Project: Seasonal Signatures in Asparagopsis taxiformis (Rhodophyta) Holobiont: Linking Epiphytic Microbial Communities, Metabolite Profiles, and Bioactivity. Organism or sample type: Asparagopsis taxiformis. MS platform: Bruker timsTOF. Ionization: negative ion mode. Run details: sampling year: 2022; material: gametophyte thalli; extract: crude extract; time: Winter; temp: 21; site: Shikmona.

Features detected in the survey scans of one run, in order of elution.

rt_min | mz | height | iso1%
3.59 | 326.726 | 1.1e3 | -
3.64 | 134.924 | 1.1e3 | -
3.66 | 198.870 | 2.2e3 | -
3.66 | 250.812 | 1.3e3 | -
3.71 | 264.926 | 1.3e3 | -
3.73 | 140.933 | 1.5e3 | -
3.73 | 262.907 | 1.5e3 | -
3.76 | 306.898 | 1.7e3 | -
3.80 | 134.924 | 1.3e3 | -
3.88 | 350.870 | 1.4e3 | -
3.92 | 394.851 | 3.2e3 | -
3.93 | 180.827 | 1.4e3 | -
3.97 | 372.823 | 3.0e3 | -
3.97 | 144.976 | 1.7e3 | -
4.00 | 156.943 | 2.2e3 | -
4.02 | 244.906 | 1.2e3 | -
4.04 | 346.848 | 1.4e3 | -
4.07 | 434.844 | 2.0e3 | -
4.09 | 288.887 | 2.7e3 | -
4.16 | 118.890 | 2.7e3 | -
4.24 | 188.906 | 1.6e3 | -
4.26 | 500.815 | 1.6e3 | -
4.26 | 172.843 | 1.5e3 | -
4.30 | 420.188 | 3.2e3 | -
4.36 | 262.908 | 1.6e3 | -
4.43 | 238.886 | 1.3e3 | -
4.45 | 100.986 | 2.9e3 | -
4.47 | 328.880 | 3.7e3 | -
4.48 | 370.890 | 1.6e3 | -
4.54 | 180.827 | 2.0e3 | -
4.55 | 270.943 | 1.3e3 | -
4.57 | 414.841 | 1.2e3 | -
4.60 | 184.823 | 1.6e3 | -
4.60 | 255.233 | 1.3e3 | -
4.64 | 144.046 | 2.9e3 | -
4.64 | 172.843 | 1.3e3 | -
4.67 | 182.989 | 1.3e3 | -
4.74 | 416.842 | 1.4e3 | -
4.79 | 242.176 | 3.0e3 | -
4.91 | 262.907 | 1.4e3 | -
